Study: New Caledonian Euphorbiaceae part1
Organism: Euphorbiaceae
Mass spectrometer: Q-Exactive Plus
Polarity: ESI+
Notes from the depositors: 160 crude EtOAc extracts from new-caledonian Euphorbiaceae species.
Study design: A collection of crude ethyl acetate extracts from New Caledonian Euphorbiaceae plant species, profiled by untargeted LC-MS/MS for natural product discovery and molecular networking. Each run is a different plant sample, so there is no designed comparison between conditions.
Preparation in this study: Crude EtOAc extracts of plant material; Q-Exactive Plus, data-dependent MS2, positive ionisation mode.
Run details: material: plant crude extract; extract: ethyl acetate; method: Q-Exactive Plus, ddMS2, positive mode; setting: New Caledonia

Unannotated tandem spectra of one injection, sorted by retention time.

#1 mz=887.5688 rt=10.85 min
1) 459.2185 | 53
2) 460.2245 | 19
3) 473.2349 | 38
4) 487.2537 | 23
5) 503.2460 | 45
6) 515.2457 | 44
7) 517.2672 | 19
8) 519.2399 | 29
9) 531.2405 | 55
10) 533.2562 | 73
11) 549.2502 | 31
12) 559.2349 | 33
13) 575.2672 | 40
14) 591.2624 | 28
15) 592.2696 | 22
16) 593.2775 | 91
17) 594.2812 | 20
18) 609.2730 | 24
19) 809.5369 | 26
20) 827.5488 | 100
21) 828.5527 | 33
22) 887.5699 | 87

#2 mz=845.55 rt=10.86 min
1) 69.0705 | 3
2) 477.2662 | 4
3) 478.2709 | 4
4) 491.2057 | 4
5) 492.2107 | 9
6) 493.2073 | 4
7) 503.2446 | 56
8) 504.2480 | 100
9) 505.2513 | 27
10) 521.2553 | 15
11) 522.2585 | 28
12) 523.2619 | 8
13) 537.2496 | 3
14) 538.2536 | 5
15) 565.2451 | 15
16) 566.2484 | 31
17) 567.2514 | 10

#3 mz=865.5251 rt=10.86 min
1) 499.2473 | 56
2) 500.2497 | 10
3) 501.2199 | 5
4) 514.1986 | 44
5) 515.2404 | 11
6) 525.2268 | 6
7) 543.2375 | 29
8) 544.2411 | 3
9) 559.2309 | 8
10) 587.2275 | 100
11) 588.2305 | 20

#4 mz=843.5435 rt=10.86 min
1) 420.2311 | 3
2) 477.2684 | 4
3) 491.2074 | 8
4) 492.2134 | 6
5) 503.2449 | 100
6) 504.2483 | 17
7) 521.2558 | 29
8) 522.2589 | 5
9) 537.2510 | 6
10) 565.2458 | 33
11) 566.2487 | 6

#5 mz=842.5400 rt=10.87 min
1) 477.2664 | 5
2) 491.2068 | 9
3) 492.2141 | 4
4) 493.2608 | 3
5) 501.2291 | 5
6) 503.2447 | 100
7) 521.2552 | 30
8) 537.2503 | 6
9) 565.2452 | 35

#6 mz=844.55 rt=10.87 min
1) 477.2654 | 7
2) 491.2076 | 7
3) 492.2125 | 8
4) 503.2444 | 100
5) 504.2475 | 58
6) 505.2523 | 5
7) 521.2552 | 30
8) 522.2580 | 16
9) 537.2496 | 6
10) 538.2531 | 4
11) 565.2449 | 32
12) 566.2482 | 20

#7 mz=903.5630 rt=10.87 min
1) 459.2187 | 60
2) 460.2241 | 29
3) 473.2346 | 85
4) 487.2571 | 42
5) 503.2472 | 94
6) 504.2546 | 43
7) 515.2472 | 83
8) 519.2402 | 58
9) 520.2415 | 29
10) 521.2595 | 51
11) 531.2384 | 66
12) 533.2534 | 27
13) 535.2318 | 28
14) 537.2515 | 63
15) 538.2562 | 73
16) 547.2282 | 50
17) 549.2489 | 35
18) 559.2325 | 27
19) 565.2460 | 71
20) 575.2668 | 100
21) 591.2579 | 29
22) 825.5300 | 49

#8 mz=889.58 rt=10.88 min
1) 460.2210 | 42
2) 474.2370 | 27
3) 503.2452 | 23
4) 504.2486 | 33
5) 516.2472 | 35
6) 531.2394 | 27
7) 532.2426 | 47
8) 533.2535 | 59
9) 534.2578 | 90
10) 535.2632 | 27
11) 549.2460 | 26
12) 550.2521 | 30
13) 560.2370 | 31
14) 576.2681 | 35
15) 592.2654 | 33
16) 593.2744 | 75
17) 594.2787 | 100
18) 595.2815 | 32
19) 810.5398 | 25
20) 828.5501 | 95
21) 829.5530 | 54
22) 889.5710 | 57

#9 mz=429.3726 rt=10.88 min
1) 57.0706 | 15
2) 69.0705 | 8
3) 71.0861 | 13
4) 81.0704 | 5
5) 85.1016 | 8
6) 95.0859 | 7
7) 109.1014 | 4
8) 149.0959 | 8
9) 163.1116 | 14
10) 164.0830 | 14
11) 165.0910 | 100
12) 166.0948 | 5
13) 175.1119 | 5
14) 177.0910 | 13
15) 191.1069 | 13
16) 205.1223 | 11
17) 219.1381 | 5
18) 311.2942 | 5

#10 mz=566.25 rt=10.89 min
1) 420.2310 | 19
2) 421.2366 | 15
3) 452.2224 | 10
4) 453.2236 | 6
5) 475.2504 | 8
6) 476.2557 | 5
7) 477.2644 | 15
8) 478.2740 | 8
9) 488.2206 | 10
10) 489.2225 | 5
11) 492.2141 | 11
12) 493.2701 | 14
13) 494.2647 | 10
14) 503.2451 | 100
15) 504.2484 | 66
16) 505.2375 | 6
17) 506.2292 | 4
18) 521.2563 | 39
19) 522.2591 | 28
20) 537.2504 | 25
21) 538.2557 | 16
22) 566.2475 | 14

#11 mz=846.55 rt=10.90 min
1) 69.0705 | 4
2) 477.2625 | 4
3) 478.2690 | 6
4) 479.2728 | 5
5) 492.2101 | 9
6) 493.2109 | 10
7) 494.2181 | 3
8) 495.2704 | 3
9) 503.2434 | 35
10) 504.2470 | 100
11) 505.2500 | 91
12) 506.2536 | 18
13) 521.2539 | 10
14) 522.2576 | 28
15) 523.2604 | 26
16) 524.2625 | 4
17) 538.2532 | 6
18) 539.2550 | 6
19) 565.2424 | 7
20) 566.2471 | 30
21) 567.2500 | 33
22) 568.2532 | 8

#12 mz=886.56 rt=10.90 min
1) 459.2169 | 52
2) 473.2339 | 27
3) 487.2556 | 17
4) 501.2281 | 18
5) 503.2451 | 55
6) 515.2439 | 37
7) 519.2385 | 45
8) 521.2589 | 18
9) 531.2388 | 72
10) 533.2548 | 95
11) 547.2391 | 39
12) 548.2345 | 22
13) 549.2491 | 46
14) 559.2340 | 38
15) 575.2655 | 32
16) 591.2598 | 39
17) 592.2681 | 35
18) 593.2756 | 100
19) 607.2897 | 23
20) 609.2714 | 32
21) 809.5338 | 20
22) 827.5464 | 75

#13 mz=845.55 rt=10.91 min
1) 69.0704 | 4
2) 478.2689 | 5
3) 491.2054 | 5
4) 492.2097 | 10
5) 493.2075 | 5
6) 503.2434 | 57
7) 504.2467 | 100
8) 505.2500 | 26
9) 521.2540 | 16
10) 522.2574 | 28
11) 523.2606 | 8
12) 537.2496 | 4
13) 538.2515 | 6
14) 565.2436 | 15
15) 566.2469 | 30
16) 567.2497 | 10

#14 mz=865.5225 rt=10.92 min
1) 471.2512 | 4
2) 499.1730 | 3
3) 499.2454 | 55
4) 500.2491 | 9
5) 514.1956 | 41
6) 515.2529 | 12
7) 532.2026 | 3
8) 543.2367 | 28
9) 544.2377 | 6
10) 559.2327 | 7
11) 587.2260 | 100
12) 588.2279 | 21

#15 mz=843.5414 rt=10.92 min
1) 477.2637 | 4
2) 491.2057 | 8
3) 492.2128 | 5
4) 503.2437 | 100
5) 504.2469 | 16
6) 521.2545 | 27
7) 522.2572 | 5
8) 537.2497 | 5
9) 565.2443 | 32
10) 566.2468 | 6

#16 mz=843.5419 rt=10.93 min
1) 69.0704 | 4
2) 420.2291 | 3
3) 477.2638 | 4
4) 491.2062 | 9
5) 492.2120 | 9
6) 503.2438 | 100
7) 504.2473 | 53
8) 505.2486 | 5
9) 521.2546 | 29
10) 522.2582 | 15
11) 537.2492 | 7
12) 538.2524 | 4
13) 565.2444 | 31
14) 566.2479 | 19

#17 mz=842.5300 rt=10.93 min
1) 477.2656 | 5
2) 491.2060 | 9
3) 492.2133 | 4
4) 493.2601 | 3
5) 501.2281 | 5
6) 503.2440 | 100
7) 521.2546 | 29
8) 537.2495 | 6
9) 565.2443 | 36

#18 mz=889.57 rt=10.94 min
1) 486.2393 | 27
2) 503.2428 | 47
3) 504.2486 | 60
4) 515.2450 | 26
5) 516.2477 | 48
6) 522.2610 | 30
7) 531.2384 | 68
8) 532.2415 | 100
9) 533.2496 | 48
10) 534.2591 | 44
11) 549.2478 | 46
12) 550.2521 | 72
13) 551.2598 | 34
14) 559.2345 | 33
15) 560.2361 | 62
16) 591.2609 | 25
17) 592.2634 | 59
18) 593.2717 | 40
19) 594.2790 | 42
20) 609.2713 | 25
21) 610.2737 | 55
22) 828.5469 | 29

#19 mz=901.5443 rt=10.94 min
1) 69.0704 | 7
2) 83.0859 | 3
3) 473.1857 | 5
4) 499.2122 | 28
5) 500.2099 | 4
6) 501.2342 | 8
7) 517.2219 | 29
8) 518.2255 | 5
9) 527.2079 | 7
10) 529.2217 | 27
11) 530.2274 | 6
12) 535.2310 | 8
13) 545.2174 | 100
14) 546.2207 | 20
15) 555.2002 | 9
16) 562.2194 | 4
17) 563.2233 | 10
18) 564.2385 | 3
19) 573.2119 | 30
20) 574.2153 | 8
21) 605.2358 | 14
22) 623.2874 | 7

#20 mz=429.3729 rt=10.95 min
1) 57.0706 | 15
2) 69.0705 | 6
3) 71.0861 | 11
4) 81.0703 | 7
5) 85.1017 | 7
6) 95.0860 | 6
7) 109.1016 | 5
8) 149.0958 | 10
9) 163.1118 | 12
10) 164.0832 | 8
11) 165.0910 | 100
12) 175.1121 | 5
13) 177.0912 | 13
14) 191.1064 | 10
15) 205.1228 | 15

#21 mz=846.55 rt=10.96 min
1) 69.0704 | 6
2) 477.2624 | 4
3) 478.2694 | 5
4) 479.2732 | 4
5) 492.2089 | 9
6) 493.2117 | 10
7) 503.2438 | 36
8) 504.2471 | 100
9) 505.2504 | 86
10) 506.2543 | 16
11) 521.2545 | 11
12) 522.2578 | 28
13) 523.2609 | 27
14) 524.2639 | 6
15) 538.2535 | 6
16) 539.2556 | 6
17) 565.2449 | 8
18) 566.2471 | 29
19) 567.2505 | 33
20) 568.2532 | 6

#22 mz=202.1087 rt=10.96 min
1) 68.0501 | 3
2) 79.0297 | 7
3) 93.0450 | 6
4) 119.0606 | 4
5) 120.0557 | 16
6) 121.0635 | 5
7) 134.0710 | 4
8) 159.1173 | 4
9) 161.0820 | 100
10) 162.0863 | 5
11) 179.0928 | 6
12) 202.1086 | 14

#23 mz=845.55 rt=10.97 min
1) 69.0704 | 3
2) 477.2644 | 3
3) 478.2692 | 6
4) 491.2055 | 4
5) 492.2107 | 10
6) 493.2071 | 5
7) 503.2442 | 54
8) 504.2475 | 100
9) 505.2508 | 26
10) 521.2548 | 16
11) 522.2583 | 29
12) 523.2614 | 8
13) 537.2493 | 3
14) 538.2534 | 6
15) 565.2443 | 15
16) 566.2477 | 31
17) 567.2511 | 10

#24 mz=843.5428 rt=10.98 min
1) 477.2659 | 5
2) 491.2070 | 8
3) 492.2132 | 5
4) 503.2434 | 100
5) 504.2465 | 17
6) 521.2538 | 29
7) 522.2570 | 5
8) 537.2496 | 5
9) 565.2436 | 34
10) 566.2477 | 7

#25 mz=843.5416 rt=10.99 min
1) 69.0704 | 3
2) 477.2644 | 6
3) 478.2701 | 3
4) 491.2055 | 7
5) 492.2110 | 7
6) 503.2439 | 100
7) 504.2469 | 60
8) 505.2502 | 5
9) 521.2544 | 30
10) 522.2578 | 17
11) 537.2501 | 7
12) 565.2441 | 30
13) 566.2466 | 19

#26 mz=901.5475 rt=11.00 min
1) 69.0704 | 5
2) 473.1911 | 4
3) 499.2122 | 25
4) 500.2123 | 4
5) 501.2360 | 4
6) 517.2228 | 24
7) 518.2271 | 6
8) 527.2075 | 5
9) 529.2228 | 25
10) 530.2264 | 4
11) 535.2345 | 5
12) 545.2178 | 100
13) 546.2213 | 19
14) 555.2020 | 8
15) 563.2279 | 5
16) 573.2125 | 26
17) 574.2155 | 5
18) 605.2381 | 12

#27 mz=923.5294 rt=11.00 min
1) 551.2049 | 100
2) 552.2071 | 20
3) 569.2119 | 7
4) 585.2071 | 3
5) 586.2160 | 4
6) 595.1959 | 25
7) 601.2407 | 7
8) 627.2159 | 6
9) 645.2302 | 8

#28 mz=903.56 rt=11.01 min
1) 69.0705 | 6
2) 499.2127 | 17
3) 500.2173 | 27
4) 501.2286 | 10
5) 502.2377 | 6
6) 517.2230 | 17
7) 518.2263 | 22
8) 519.2335 | 9
9) 529.2228 | 17
10) 530.2264 | 27
11) 531.2342 | 10
12) 536.2364 | 6
13) 545.2183 | 58
14) 546.2217 | 100
15) 547.2243 | 32
16) 556.2056 | 8
17) 565.2421 | 6
18) 573.2133 | 14
19) 574.2166 | 26
20) 575.2173 | 8
21) 605.2391 | 6
22) 606.2419 | 13
